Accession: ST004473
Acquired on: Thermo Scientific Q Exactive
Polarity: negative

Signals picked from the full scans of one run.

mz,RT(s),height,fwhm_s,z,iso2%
134.973,453,4.3e4,77,-,-
115.070,454,2.7e5,95,-,-
140.963,454,8.9e4,17,-,-
238.885,456,7.1e4,47,-,-
304.857,456,4.1e4,47,-,-
118.952,456,4.0e4,49,-,-
141.070,457,1.2e5,17,-,-
176.002,457,8.5e4,13,-,-
95.010,457,5.5e4,32,-,-
240.882,457,4.4e4,50,-,-
143.065,457,3.7e4,87,-,-
114.936,460,4.2e4,44,-,-
94.951,462,5.5e4,31,-,-
88.998,462,5.4e4,16,-,-
157.037,463,3.6e5,9,-,-
151.061,463,5.6e4,57,-,-
114.031,463,4.3e4,6,-,-
255.089,465,1.9e5,9,-,-
375.131,465,1.1e5,7,-,-
435.152,465,1.0e5,7,-,-
140.964,466,1.4e5,15,-,-
222.937,466,7.9e4,73,-,-
185.043,466,4.7e4,12,-,-
103.073,469,6.1e4,13,-,-
313.098,469,5.8e4,10,-,-
136.863,469,3.9e4,44,-,-
180.926,471,1.5e5,54,-,-
359.152,472,8.7e4,12,1,-
232.979,472,5.0e4,91,-,-
156.965,473,7.5e4,55,-,-
205.098,475,2.7e5,9,1,-
141.071,475,1.6e5,33,-,-
196.994,476,8.9e4,98,-,-
100.986,476,4.8e4,74,-,-
95.010,476,4.2e4,25,-,-
173.957,476,3.8e4,83,-,-
89.052,476,3.8e4,25,-,-
130.135,476,3.6e4,18,-,-
235.073,478,9.4e4,10,-,-
281.108,478,5.7e4,20,-,-
163.082,478,5.3e4,23,-,-
210.041,479,3.8e4,18,-,-
176.984,482,1.2e5,13,-,-
286.891,482,6.4e4,47,-,-
182.923,482,5.3e4,49,-,-
126.905,485,3.4e5,16,-,-
246.898,487,1.0e5,52,-,-
145.971,487,4.3e4,58,-,-
262.929,488,4.5e4,48,-,-
218.006,490,6.9e4,39,-,-
94.951,490,4.1e4,30,-,-
140.964,491,1.6e5,32,-,-
221.067,492,6.4e4,120,-,-
88.040,494,3.3e5,7,-,-
176.984,494,1.1e5,6,-,-
259.113,494,9.3e4,14,-,-
322.089,497,1.7e5,13,-,-
194.046,497,1.3e5,13,-,-
298.044,497,1.1e5,10,-,-
244.100,497,1.0e5,11,-,-
364.125,497,7.8e4,11,-,-
262.067,497,5.7e4,10,-,-
302.060,497,4.6e4,11,-,-
132.046,497,4.1e4,17,-,-
88.998,497,4.0e4,51,-,-
322.077,498,2.7e5,11,-,-
303.081,498,2.5e5,9,1,-
276.062,498,2.4e5,11,1,33
240.085,498,2.4e5,11,1,-
127.001,498,1.7e5,114,-,-
219.101,498,1.6e5,10,-,-
459.196,498,1.0e5,7,-,-
445.200,498,7.3e4,6,-,-
321.081,498,6.5e4,11,-,-
318.029,498,6.1e4,10,-,-
158.127,498,6.0e4,97,-,-
320.026,498,5.4e4,11,-,-
153.103,498,5.3e4,9,-,-
481.178,498,4.2e4,6,-,-
136.863,498,3.8e4,7,-,-
382.110,500,7.8e4,11,-,-
346.050,500,6.2e4,13,-,-
344.071,500,4.5e4,10,-,-
115.007,500,4.1e4,90,-,-
325.063,500,3.7e4,9,-,-
236.992,501,4.0e4,62,-,-
181.073,502,1.5e5,9,-,-
336.136,502,8.5e4,14,-,-
176.984,505,9.7e4,12,-,-
145.106,505,3.7e4,13,-,-
204.971,507,2.3e5,52,-,-
159.066,507,6.2e4,17,-,-
142.996,507,5.4e4,90,-,-
240.964,507,3.8e4,27,-,-
204.913,508,3.8e4,52,-,-
246.981,510,1.3e5,38,-,-
143.991,510,1.1e5,46,-,-
101.981,510,6.0e4,64,-,-
139.015,510,5.9e4,19,-,-
294.904,510,5.6e4,49,-,-
